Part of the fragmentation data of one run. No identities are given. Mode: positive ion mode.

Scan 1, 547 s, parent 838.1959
(838.1933 100);
(783.5755 14);
(782.5691 42);
(775.4873 8);
(723.4944 25);
(723.4232 9);
(652.5079 8);
(599.5056 24);
(577.5175 17);
(355.0600 9);
(301.0631 10);
(239.0929 11);
(184.0724 62);
(146.9846 37)

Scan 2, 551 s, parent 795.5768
(784.5693 17);
(783.5703 50);
(782.5714 100);
(750.5081 16);
(749.5189 27);
(724.4802 15);
(723.4877 47);
(626.5308 17);
(625.5190 22);
(603.5253 12);
(600.5065 15);
(599.5046 28);
(184.0754 80);
(146.9833 71)

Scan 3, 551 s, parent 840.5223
(840.5331 10);
(838.2023 87);
(837.1932 95);
(784.5876 16);
(783.5728 38);
(783.5191 15);
(782.5736 100);
(724.4963 20);
(723.4876 47);
(600.5016 22);
(599.4997 44);
(577.5192 15);
(184.0735 33);
(146.9836 95)

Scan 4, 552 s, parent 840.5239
(838.1965 100);
(837.2017 70);
(783.5660 32);
(783.4955 10);
(782.5664 90);
(724.5110 17);
(723.4925 46);
(600.5025 18);
(599.4977 36);
(577.5188 21);
(184.0749 21);
(164.9984 15);
(146.9839 92);
(146.9463 8)

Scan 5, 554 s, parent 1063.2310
(1063.2333 100);
(1061.2297 75);
(1061.1385 25);
(808.5795 9);
(783.5785 10);
(782.5265 20);
(749.5215 8);
(723.5057 7);
(357.0559 7);
(355.0691 7);
(299.0583 7);
(225.0305 9);
(184.0777 12);
(146.9816 12)

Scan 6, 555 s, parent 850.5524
(784.5674 14);
(783.5667 41);
(782.5637 100);
(725.5016 5);
(724.4932 20);
(723.4897 49);
(601.4991 4);
(600.5023 17);
(599.4945 48);
(578.5192 8);
(577.5215 20);
(467.2458 3);
(164.9940 5);
(146.9830 73)

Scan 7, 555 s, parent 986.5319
(850.5559 5);
(850.4988 5);
(785.5472 4);
(784.5798 12);
(783.5637 39);
(783.4758 6);
(782.5631 100);
(782.4175 5);
(724.4921 10);
(723.4891 26);
(600.4869 7);
(599.5000 19);
(577.5222 5);
(146.9846 21)

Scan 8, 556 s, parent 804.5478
(804.5573 5);
(750.5104 4);
(749.5059 47);
(747.4897 6);
(745.4753 4);
(626.5099 5);
(625.5152 73);
(623.4887 6);
(621.4834 12);
(603.5316 31);
(467.2499 6);
(184.0714 16);
(164.9941 7);
(146.9837 100)

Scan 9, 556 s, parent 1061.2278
(1061.2300 100);
(808.5729 16);
(786.5679 10);
(784.5739 11);
(783.5499 13);
(783.4177 11);
(782.5590 47);
(723.4943 19);
(373.0668 12);
(360.0259 11);
(355.0664 12);
(239.0945 12);
(223.0661 17);
(184.0780 16)

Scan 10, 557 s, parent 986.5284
(850.5490 7);
(784.5685 11);
(783.5710 54);
(782.5628 100);
(782.4308 9);
(725.4870 6);
(724.4868 14);
(723.4924 34);
(723.3838 4);
(600.4899 10);
(599.4996 19);
(599.4363 5);
(577.5219 12);
(146.9833 30)

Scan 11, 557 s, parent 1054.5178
(850.5569 7);
(784.5793 10);
(783.5688 75);
(782.5673 100);
(724.4990 8);
(723.5006 23);
(599.5069 14);
(599.4641 7);
(599.4098 9);
(355.0580 8);
(223.0696 8);
(167.0565 8);
(164.9851 7);
(146.9737 7)

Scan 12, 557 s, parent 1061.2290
(1061.2318 100);
(783.5860 16);
(783.5411 9);
(782.5737 17);
(782.5044 10);
(723.4940 13);
(357.0591 11);
(356.0695 17);
(355.0754 16);
(299.0558 13);
(239.0927 20);
(223.0658 10);
(184.0792 15);
(146.9840 14)

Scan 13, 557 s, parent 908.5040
(784.5789 10);
(783.5620 49);
(782.5603 100);
(782.4800 11);
(724.4930 16);
(723.4902 25);
(600.5120 10);
(599.4911 32);
(577.5020 8);
(305.9760 10);
(283.0136 7);
(237.0814 9);
(184.0729 8);
(146.9838 45)

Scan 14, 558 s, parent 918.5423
(784.5675 13);
(783.5686 54);
(782.5659 100);
(782.4096 6);
(725.5057 4);
(724.4935 17);
(723.4927 52);
(600.5012 19);
(599.5001 42);
(578.5251 5);
(577.5168 19);
(467.2518 4);
(164.9970 5);
(146.9847 62)

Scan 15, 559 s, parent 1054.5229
(850.5461 9);
(784.5822 13);
(784.4689 9);
(783.5692 61);
(782.5658 100);
(782.3632 9);
(723.4998 28);
(723.4398 8);
(599.5048 11);
(429.0889 8);
(359.0271 9);
(355.0701 9);
(299.0594 9);
(146.9861 22)

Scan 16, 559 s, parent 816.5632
(783.5732 44);
(782.5650 64);
(723.4894 20);
(599.4949 11);
(357.0669 12);
(356.0715 28);
(355.0696 55);
(300.0668 17);
(299.0639 34);
(239.0957 27);
(225.0410 13);
(184.0746 100);
(167.0536 17);
(146.9785 20)

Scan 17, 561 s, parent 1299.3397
(852.5453 7);
(851.5450 9);
(850.5538 28);
(832.5698 5);
(808.5913 13);
(784.5790 23);
(783.5757 55);
(783.4925 15);
(783.4172 7);
(783.3694 7);
(782.5638 100);
(782.3916 11);
(724.5035 4);
(723.4772 5)

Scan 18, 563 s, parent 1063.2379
(1063.2373 94);
(1061.2448 100);
(810.5991 7);
(809.5983 14);
(808.5842 26);
(784.5890 8);
(783.5750 16);
(782.5715 40);
(749.5019 10);
(723.5003 23);
(356.0622 7);
(355.0754 15);
(184.0743 14);
(146.9844 16)

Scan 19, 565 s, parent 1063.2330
(1063.2334 100);
(1061.2352 87);
(1061.0687 7);
(809.5841 12);
(808.5829 18);
(783.5740 13);
(782.5701 29);
(782.4901 7);
(723.5094 8);
(599.5030 7);
(357.0623 7);
(184.0761 9);
(167.0546 7);
(146.9832 9)

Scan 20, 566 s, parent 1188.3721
(1184.1707 6);
(918.5462 6);
(851.5532 6);
(850.5775 8);
(833.5955 6);
(832.5845 10);
(810.6047 6);
(810.5626 7);
(809.5980 10);
(808.5853 31);
(784.5765 10);
(783.5723 45);
(782.5668 100);
(723.4900 8)

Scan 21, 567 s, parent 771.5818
(768.5604 2);
(762.5739 2);
(761.5937 6);
(760.5869 11);
(724.4965 4);
(723.4940 6);
(600.5100 2);
(599.5013 6);
(599.4536 2);
(577.5262 4);
(185.0777 7);
(184.0756 100);
(146.9834 11)

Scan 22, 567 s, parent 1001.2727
(1001.2771 100);
(809.5732 25);
(808.5835 32);
(783.5820 22);
(782.5598 49);
(749.5133 15);
(723.5098 23);
(373.0839 15);
(372.1079 14);
(357.0707 19);
(356.0673 44);
(355.0675 29);
(299.0652 34);
(146.9821 31)

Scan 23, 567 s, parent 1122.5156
(851.5577 8);
(850.5531 14);
(808.6072 6);
(784.5687 17);
(783.5702 61);
(782.5704 100);
(782.4858 17);
(782.4247 7);
(724.4951 8);
(723.4889 20);
(723.4327 8);
(599.4958 8);
(239.0956 6);
(146.9824 12)

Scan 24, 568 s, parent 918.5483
(784.5820 9);
(783.5750 46);
(782.5699 100);
(782.3972 4);
(725.5101 4);
(724.4982 16);
(723.4977 38);
(600.5052 16);
(600.4355 4);
(599.5012 33);
(578.5073 4);
(577.5109 11);
(467.2395 3);
(146.9831 44)

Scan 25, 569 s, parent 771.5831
(768.5487 3);
(761.5869 5);
(760.5883 11);
(760.5089 3);
(724.4937 4);
(723.4903 6);
(600.5194 2);
(599.5015 6);
(577.5245 3);
(185.0789 5);
(184.0747 100);
(146.9855 8)

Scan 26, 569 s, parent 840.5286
(838.1946 15);
(838.1421 11);
(837.2006 25);
(784.5996 9);
(783.5689 43);
(782.5681 77);
(724.4999 25);
(723.4897 46);
(600.5021 9);
(599.5001 50);
(578.5254 9);
(577.5187 18);
(184.0786 11);
(146.9836 100)

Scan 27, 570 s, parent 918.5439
(784.5771 16);
(783.5750 52);
(783.4336 3);
(782.5677 100);
(725.4805 4);
(724.4945 17);
(723.4948 34);
(600.5093 14);
(600.4448 5);
(599.4992 33);
(578.5125 7);
(577.5157 15);
(164.9951 3);
(146.9830 48)

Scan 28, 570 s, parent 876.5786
(810.5682 13);
(809.6003 46);
(808.5867 73);
(808.4780 15);
(751.4949 8);
(750.5067 13);
(749.5074 36);
(749.4019 9);
(626.5251 16);
(625.5139 40);
(603.5469 18);
(299.0647 9);
(184.0738 21);
(146.9829 100)

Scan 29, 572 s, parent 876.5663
(810.6032 13);
(809.5847 41);
(808.5901 95);
(782.5656 10);
(750.5150 40);
(749.5079 53);
(627.5142 17);
(626.5298 24);
(625.5185 65);
(625.4728 23);
(603.5289 24);
(239.1024 10);
(184.0749 26);
(146.9845 100)

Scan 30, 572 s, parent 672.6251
(672.6268 100);
(276.1642 2)

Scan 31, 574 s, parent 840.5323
(838.1937 12);
(837.2091 16);
(784.5787 13);
(783.5824 34);
(782.5650 100);
(724.5013 18);
(723.5045 53);
(600.4982 14);
(599.4964 48);
(599.4193 11);
(578.5243 10);
(577.5169 23);
(184.0744 23);
(146.9829 84)

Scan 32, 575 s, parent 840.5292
(838.2053 10);
(837.2128 14);
(784.5583 9);
(783.5670 35);
(782.5679 100);
(782.4544 20);
(724.5042 12);
(723.5010 59);
(600.5021 22);
(599.5001 49);
(578.5206 12);
(577.5193 26);
(184.0760 17);
(146.9831 64)

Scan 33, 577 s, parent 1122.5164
(1062.2515 6);
(851.5175 6);
(850.5573 22);
(808.5739 12);
(784.5580 12);
(783.5703 60);
(782.5688 100);
(782.4356 15);
(749.5101 5);
(724.5048 14);
(723.4979 17);
(723.4391 9);
(599.4839 6);
(146.9852 10)

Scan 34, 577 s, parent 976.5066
(840.5287 10);
(808.5798 8);
(784.5685 9);
(783.5836 40);
(783.5183 19);
(782.5698 100);
(725.5340 9);
(724.5089 25);
(723.4932 32);
(723.4398 10);
(599.5025 21);
(599.4523 9);
(577.5156 13);
(146.9850 43)

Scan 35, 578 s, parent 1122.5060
(851.5594 8);
(850.5580 7);
(809.6029 5);
(808.6031 7);
(784.5624 8);
(783.5753 45);
(783.4675 7);
(782.5599 100);
(780.5637 7);
(724.5095 6);
(723.4907 11);
(600.5104 5);
(599.4929 8);
(146.9852 16)

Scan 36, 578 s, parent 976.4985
(842.5452 11);
(842.5006 12);
(784.5662 18);
(783.5707 55);
(782.5661 100);
(782.4810 26);
(780.5371 11);
(724.4916 10);
(723.4902 33);
(601.5145 9);
(600.4951 17);
(599.5016 18);
(421.2346 10);
(146.9798 41)

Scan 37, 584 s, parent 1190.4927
(850.6110 8);
(850.5535 15);
(850.4730 8);
(809.5914 15);
(808.5862 19);
(784.5489 9);
(783.5723 58);
(782.5659 100);
(782.4442 13);
(724.4987 8);
(724.4622 7);
(723.4975 18);
(599.5072 7);
(146.9819 17)

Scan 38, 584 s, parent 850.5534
(784.5718 8);
(783.5706 42);
(782.5679 100);
(725.5065 5);
(724.5004 24);
(723.4918 52);
(601.5104 4);
(600.5068 20);
(599.4995 45);
(578.5218 10);
(577.5216 24);
(467.2508 4);
(164.9951 6);
(146.9840 78)

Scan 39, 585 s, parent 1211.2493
(1211.2533 26);
(810.5965 8);
(810.5509 9);
(809.5891 16);
(809.5560 16);
(808.5827 62);
(783.5693 49);
(782.5704 100);
(782.4791 13);
(723.4868 25);
(599.4956 12);
(357.0619 8);
(146.9876 15);
(146.9681 13)

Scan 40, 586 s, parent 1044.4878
(808.5922 11);
(784.5881 18);
(784.5479 7);
(783.5696 37);
(783.4598 8);
(782.5671 100);
(782.3779 6);
(781.5640 6);
(724.4979 15);
(723.4810 12);
(723.4465 8);
(600.5328 7);
(599.4951 10);
(146.9877 17)

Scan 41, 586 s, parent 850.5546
(784.5780 11);
(783.5652 41);
(782.5643 100);
(725.4996 4);
(724.5020 20);
(723.4913 54);
(601.5083 4);
(600.5006 17);
(599.5005 51);
(578.5219 10);
(577.5207 25);
(467.2543 4);
(164.9934 5);
(146.9830 74)

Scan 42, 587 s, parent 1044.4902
(809.5939 10);
(808.5745 19);
(784.5821 13);
(783.5583 32);
(783.4432 8);
(782.5708 100);
(782.4693 14);
(724.4996 11);
(723.4991 22);
(723.4447 14);
(599.4948 12);
(599.4488 7);
(296.1041 8);
(146.9865 31)

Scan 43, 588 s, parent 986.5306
(850.5684 4);
(784.5832 11);
(783.5724 48);
(782.5678 100);
(780.5295 5);
(725.5097 7);
(724.4988 11);
(724.4529 7);
(723.4932 25);
(600.5055 12);
(599.5051 25);
(599.4308 5);
(577.5112 6);
(146.9845 35)

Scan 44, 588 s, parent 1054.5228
(784.5750 11);
(783.5660 46);
(783.4686 7);
(782.5698 100);
(782.4284 7);
(724.5040 8);
(723.4947 30);
(600.5038 9);
(599.5003 17);
(599.4453 6);
(373.0740 7);
(356.0703 5);
(355.0686 15);
(146.9839 14)

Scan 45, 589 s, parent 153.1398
(153.1405 100);
(137.1103 5);
(125.1095 15);
(120.0193 4);
(111.0993 6);
(109.0710 5);
(96.0837 13)

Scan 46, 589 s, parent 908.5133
(784.5599 13);
(784.5074 6);
(783.5753 34);
(782.5614 100);
(782.4315 9);
(724.5060 17);
(723.4937 47);
(601.5327 7);
(600.5013 22);
(599.4929 34);
(597.4593 9);
(577.5305 19);
(441.2509 7);
(146.9820 64)

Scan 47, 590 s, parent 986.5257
(851.5668 4);
(850.5390 7);
(784.5726 15);
(783.5619 47);
(782.5677 100);
(782.3810 4);
(780.5608 6);
(725.4885 4);
(724.4950 16);
(723.4918 36);
(600.5118 11);
(599.4919 15);
(577.5128 5);
(146.9837 31)

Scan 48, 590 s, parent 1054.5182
(851.5535 5);
(850.5471 7);
(808.5945 6);
(785.5735 5);
(784.5724 11);
(783.5772 46);
(783.4335 7);
(782.5660 100);
(724.4984 10);
(723.4972 17);
(599.5039 12);
(355.0717 12);
(299.0614 10);
(146.9869 14)

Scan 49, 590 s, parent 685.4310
(685.4328 100);
(685.2181 1)

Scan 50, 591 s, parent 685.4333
(685.4330 100)

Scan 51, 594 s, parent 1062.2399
(1062.2437 100);
(808.5994 13);
(808.5671 11);
(808.5168 10);
(783.5584 27);
(782.5554 37);
(723.4697 13);
(375.0926 9);
(373.1055 11);
(359.0186 9);
(356.0677 10);
(299.0583 9);
(226.9477 15);
(146.9851 18)

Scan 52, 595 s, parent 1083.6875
(1080.2197 2);
(809.5810 6);
(808.5865 8);
(783.5657 6);
(782.5660 12);
(750.4829 2);
(723.4862 4);
(685.4396 3);
(423.2380 3);
(422.2384 18);
(421.2318 100);
(421.0919 2);
(321.1354 5);
(146.9857 3)

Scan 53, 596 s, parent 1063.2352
(1063.2461 81);
(1061.2400 100);
(1061.1675 30);
(1061.0607 10);
(809.5910 11);
(808.5979 13);
(783.5706 22);
(782.5872 39);
(780.5571 9);
(724.5073 14);
(723.4970 13);
(599.5062 11);
(226.9501 12);
(146.9873 11)

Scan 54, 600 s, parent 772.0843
(761.5878 4);
(761.5435 5);
(760.5743 8);
(724.4743 3);
(723.4930 11);
(600.4872 3);
(599.4873 5);
(362.9227 4);
(226.9529 4);
(185.1102 3);
(185.0799 9);
(185.0580 4);
(184.0739 100);
(146.9838 10)

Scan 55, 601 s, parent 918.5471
(784.5729 10);
(783.5696 46);
(782.5679 100);
(725.5087 6);
(724.4935 22);
(723.4926 38);
(601.5117 4);
(600.5105 18);
(599.5054 46);
(578.5170 10);
(577.5259 19);
(467.2553 5);
(164.9956 4);
(146.9842 67)

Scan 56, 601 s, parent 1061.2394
(1061.2400 100);
(808.5692 10);
(784.5782 10);
(783.5576 10);
(782.5701 46);
(374.0639 10);
(372.0714 12);
(357.0634 12);
(356.0715 17);
(355.0654 27);
(300.0550 9);
(299.0634 33);
(225.0473 9);
(223.0656 14)

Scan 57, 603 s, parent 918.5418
(784.5742 11);
(783.5717 42);
(783.4566 4);
(782.5685 100);
(725.4740 3);
(724.5009 15);
(723.4904 37);
(723.3782 3);
(601.5050 4);
(600.5056 14);
(599.5010 32);
(578.5196 4);
(577.5225 12);
(146.9840 48)

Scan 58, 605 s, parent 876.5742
(810.5795 12);
(809.5934 39);
(808.5876 100);
(808.4639 14);
(751.5134 9);
(750.5143 24);
(749.5167 56);
(626.5177 25);
(625.4998 26);
(603.5250 15);
(239.0952 11);
(226.9519 7);
(184.0750 10);
(146.9836 53)

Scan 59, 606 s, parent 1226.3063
(1226.3042 91);
(850.5513 18);
(808.5789 13);
(784.5732 15);
(783.5645 57);
(782.5770 100);
(724.5054 12);
(723.4867 29);
(599.4959 17);
(429.0663 12);
(356.0781 17);
(355.0746 11);
(299.0629 12);
(240.0992 11)

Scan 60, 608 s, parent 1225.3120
(1225.3054 100);
(850.5462 14);
(808.5781 16);
(784.5738 14);
(783.5695 23);
(782.5659 68);
(723.4808 16);
(373.0962 14);
(371.1053 16);
(359.0208 18);
(357.0617 19);
(355.0675 28);
(299.0653 13);
(146.9872 17)

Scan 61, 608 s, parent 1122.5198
(1120.9952 4);
(851.5655 7);
(850.5328 13);
(808.5970 7);
(784.5786 16);
(783.5738 48);
(782.5651 100);
(724.4716 5);
(723.4896 11);
(599.4951 9);
(577.5099 5);
(357.0728 5);
(299.0449 5);
(146.9787 9)

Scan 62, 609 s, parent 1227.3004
(1227.3029 100);
(1225.3170 46);
(1225.1204 6);
(808.5609 6);
(784.5533 6);
(783.5748 25);
(782.5675 54);
(724.5002 6);
(723.4850 7);
(371.0901 7);
(355.0612 8);
(299.0594 5);
(239.1012 5);
(146.9881 6)

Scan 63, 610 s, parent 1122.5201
(918.5469 4);
(851.5528 8);
(850.5464 14);
(808.5769 8);
(784.5688 18);
(783.5760 44);
(782.5658 100);
(782.4287 5);
(724.5012 6);
(723.4877 16);
(723.4208 7);
(599.4884 7);
(299.0690 4);
(146.9893 5)

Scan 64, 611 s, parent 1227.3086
(1227.3015 100);
(1225.3021 76);
(1225.1376 13);
(808.5930 5);
(784.5568 10);
(783.5621 13);
(782.5669 38);
(723.4805 9);
(373.0932 5);
(371.0964 8);
(357.0718 8);
(355.0625 7);
(301.0552 6);
(146.9841 7)

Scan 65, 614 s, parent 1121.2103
(1121.2188 30);
(851.5401 13);
(850.5651 23);
(784.5766 13);
(784.5269 6);
(783.5710 45);
(782.5724 100);
(782.4868 23);
(782.3324 5);
(780.5351 5);
(724.4971 10);
(723.4885 19);
(239.0818 5);
(225.0499 6)

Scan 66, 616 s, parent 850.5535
(784.5753 13);
(784.5173 5);
(783.5684 47);
(782.5681 100);
(780.5576 5);
(725.4948 5);
(724.4975 23);
(723.4926 54);
(600.5033 20);
(599.5024 55);
(578.5197 8);
(577.5208 29);
(164.9940 6);
(146.9827 77)

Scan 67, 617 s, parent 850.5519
(784.5745 11);
(784.5229 6);
(783.5654 50);
(782.5662 100);
(725.4990 5);
(724.4960 25);
(724.4194 5);
(723.4928 63);
(600.5066 21);
(599.4993 57);
(578.5266 13);
(577.5158 28);
(164.9935 6);
(146.9838 89)

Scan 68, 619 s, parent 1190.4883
(1186.1932 10);
(850.5389 14);
(808.5984 8);
(808.5482 9);
(784.5754 16);
(784.5318 6);
(783.5686 52);
(782.5645 100);
(724.4979 9);
(723.4885 20);
(599.5045 7);
(429.0864 6);
(239.0891 7);
(184.0742 6)

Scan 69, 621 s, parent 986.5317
(850.5661 5);
(784.5687 11);
(783.5742 56);
(783.4515 5);
(782.5662 100);
(780.5599 4);
(725.5037 5);
(724.4863 14);
(723.4947 30);
(600.5034 12);
(599.4959 21);
(578.5279 6);
(577.5170 6);
(146.9843 32)

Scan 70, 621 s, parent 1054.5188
(918.5471 6);
(851.5601 9);
(850.5615 18);
(784.5749 13);
(783.5683 50);
(783.4354 4);
(782.5637 100);
(782.4241 4);
(780.5605 5);
(724.4716 4);
(723.5109 6);
(371.0971 7);
(355.0580 6);
(239.0917 5)

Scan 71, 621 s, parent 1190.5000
(851.4581 8);
(850.5597 17);
(809.5905 11);
(808.5690 20);
(784.5801 16);
(783.5630 50);
(782.5712 100);
(782.3315 9);
(780.5471 8);
(723.4864 18);
(626.5191 7);
(599.4745 7);
(184.0725 7);
(146.9782 8)

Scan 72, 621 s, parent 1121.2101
(1121.2137 45);
(850.5438 24);
(808.5803 9);
(784.5950 8);
(783.5664 53);
(782.5659 100);
(782.3907 7);
(780.5500 8);
(724.4869 11);
(723.4891 14);
(599.4965 11);
(371.1138 5);
(225.0423 5);
(223.0551 6)

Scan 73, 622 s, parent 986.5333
(850.5413 8);
(784.5708 12);
(784.5118 6);
(783.5674 54);
(782.5668 100);
(782.3956 6);
(780.5443 5);
(725.4831 4);
(724.4981 15);
(723.5022 34);
(600.5121 7);
(599.4951 23);
(577.5201 8);
(146.9845 31)

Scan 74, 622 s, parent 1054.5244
(851.5676 4);
(850.5492 7);
(809.5876 4);
(784.5732 11);
(783.5713 42);
(782.5685 100);
(780.5546 5);
(724.5000 10);
(723.4961 22);
(600.5095 5);
(599.4979 11);
(359.0279 4);
(355.0740 5);
(146.9842 14)

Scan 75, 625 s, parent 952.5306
(851.5671 7);
(850.6088 6);
(850.5384 8);
(784.5535 11);
(783.5684 42);
(783.5178 11);
(782.5723 100);
(725.5098 8);
(724.4899 9);
(723.4946 9);
(548.8408 6);
(385.1071 6);
(184.0784 7);
(167.0195 6)

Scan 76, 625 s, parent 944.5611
(809.5897 49);
(808.5908 100);
(808.4684 17);
(783.5818 10);
(782.5633 13);
(750.5217 18);
(750.4768 16);
(749.4993 43);
(626.5300 19);
(626.4916 12);
(625.5211 44);
(625.4265 11);
(603.5374 16);
(146.9824 80)

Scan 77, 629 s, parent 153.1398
(153.1410 100);
(125.0442 4);
(111.0953 3);
(108.0937 3);
(96.0781 4)

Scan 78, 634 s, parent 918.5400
(785.5782 3);
(784.5603 9);
(783.5724 47);
(782.5665 100);
(780.5511 5);
(725.5022 6);
(724.4952 17);
(723.4972 33);
(721.4884 3);
(600.4998 14);
(599.5012 34);
(578.4880 3);
(577.5125 15);
(146.9827 52)

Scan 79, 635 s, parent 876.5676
(810.5897 20);
(809.5962 52);
(808.5726 100);
(782.5615 9);
(751.4787 10);
(750.5063 26);
(749.5121 76);
(628.5225 9);
(626.5178 20);
(625.5063 75);
(604.5267 13);
(603.5391 43);
(226.9440 10);
(146.9829 78)

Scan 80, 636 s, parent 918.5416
(785.5828 4);
(784.5696 14);
(783.5661 41);
(782.5651 100);
(725.4997 4);
(725.4673 3);
(724.4901 20);
(724.3569 3);
(723.4892 38);
(600.5062 13);
(599.5004 33);
(578.5155 7);
(577.5147 13);
(146.9820 52)

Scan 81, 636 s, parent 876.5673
(810.5950 19);
(809.5825 39);
(808.5826 100);
(751.5298 9);
(750.5198 25);
(749.5002 50);
(626.5110 38);
(625.5128 42);
(625.4292 10);
(604.5326 9);
(603.5270 14);
(164.9956 8);
(147.9848 10);
(146.9821 70)

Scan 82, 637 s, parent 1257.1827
(1255.1798 19);
(1255.1116 12);
(919.5521 8);
(851.5562 13);
(851.5039 13);
(850.5293 17);
(809.5952 10);
(808.5729 14);
(808.4985 8);
(784.5757 14);
(783.5787 47);
(782.5706 100);
(780.5634 7);
(723.4879 7)

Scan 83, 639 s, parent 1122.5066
(852.5734 4);
(851.5853 4);
(850.5516 13);
(809.4725 4);
(784.5900 11);
(784.5497 13);
(783.5690 54);
(783.4244 6);
(782.5702 100);
(780.5405 6);
(724.5030 5);
(723.4955 13);
(599.4960 6);
(146.9814 6)

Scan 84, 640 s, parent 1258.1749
(1258.1724 24);
(1256.1838 20);
(1255.1937 21);
(1255.0663 8);
(851.5554 10);
(850.5639 21);
(809.5835 9);
(808.5873 12);
(784.5682 16);
(783.5740 53);
(783.5153 20);
(782.5664 100);
(782.4760 16);
(723.4741 10)

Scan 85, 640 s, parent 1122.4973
(851.5618 7);
(850.5496 13);
(784.5582 10);
(784.4894 4);
(783.5659 40);
(782.5620 100);
(782.4014 5);
(781.5385 5);
(780.5535 9);
(724.5068 8);
(723.4783 13);
(723.3497 4);
(599.4951 11);
(146.9839 8)

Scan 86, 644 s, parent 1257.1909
(1257.1859 45);
(1255.1864 28);
(1255.1227 12);
(918.5692 7);
(850.5475 21);
(808.5778 9);
(784.5727 11);
(783.5729 38);
(783.5135 15);
(782.5652 100);
(782.4717 8);
(723.5222 10);
(167.0547 9);
(146.9801 7)

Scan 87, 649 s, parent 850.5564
(784.5733 10);
(783.5688 52);
(782.5679 100);
(780.5404 4);
(725.5024 7);
(724.4922 24);
(723.4907 60);
(600.5009 25);
(599.4991 46);
(578.5275 10);
(578.4861 5);
(577.5203 25);
(164.9947 4);
(146.9830 95)

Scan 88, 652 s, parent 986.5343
(851.5737 4);
(850.5582 6);
(784.5721 11);
(783.5724 52);
(783.4565 6);
(782.5693 100);
(782.4123 7);
(725.5146 4);
(724.4933 12);
(723.4944 26);
(600.5078 9);
(599.4934 12);
(577.5179 8);
(146.9846 37)

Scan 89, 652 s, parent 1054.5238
(850.5604 8);
(850.4862 5);
(784.5825 10);
(783.5789 53);
(782.5682 100);
(780.5402 5);
(724.4926 9);
(723.4943 25);
(600.5046 4);
(599.4980 16);
(577.5289 5);
(299.0649 7);
(237.0775 4);
(146.9824 15)

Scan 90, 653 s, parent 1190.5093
(851.5754 10);
(850.5397 17);
(785.5691 11);
(784.5851 19);
(784.5397 12);
(783.5707 62);
(782.5689 100);
(782.5002 30);
(782.3578 10);
(723.4902 15);
(599.5018 8);
(355.0654 13);
(239.0906 8);
(146.9792 10)

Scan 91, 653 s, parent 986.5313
(850.5587 5);
(784.5764 14);
(784.5124 4);
(783.5689 52);
(782.5657 100);
(780.5572 4);
(725.4896 5);
(724.4979 12);
(723.4988 36);
(600.5071 8);
(599.5005 17);
(578.5108 4);
(577.4944 6);
(146.9855 25)

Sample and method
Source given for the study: animalia
MS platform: maXis
Preparation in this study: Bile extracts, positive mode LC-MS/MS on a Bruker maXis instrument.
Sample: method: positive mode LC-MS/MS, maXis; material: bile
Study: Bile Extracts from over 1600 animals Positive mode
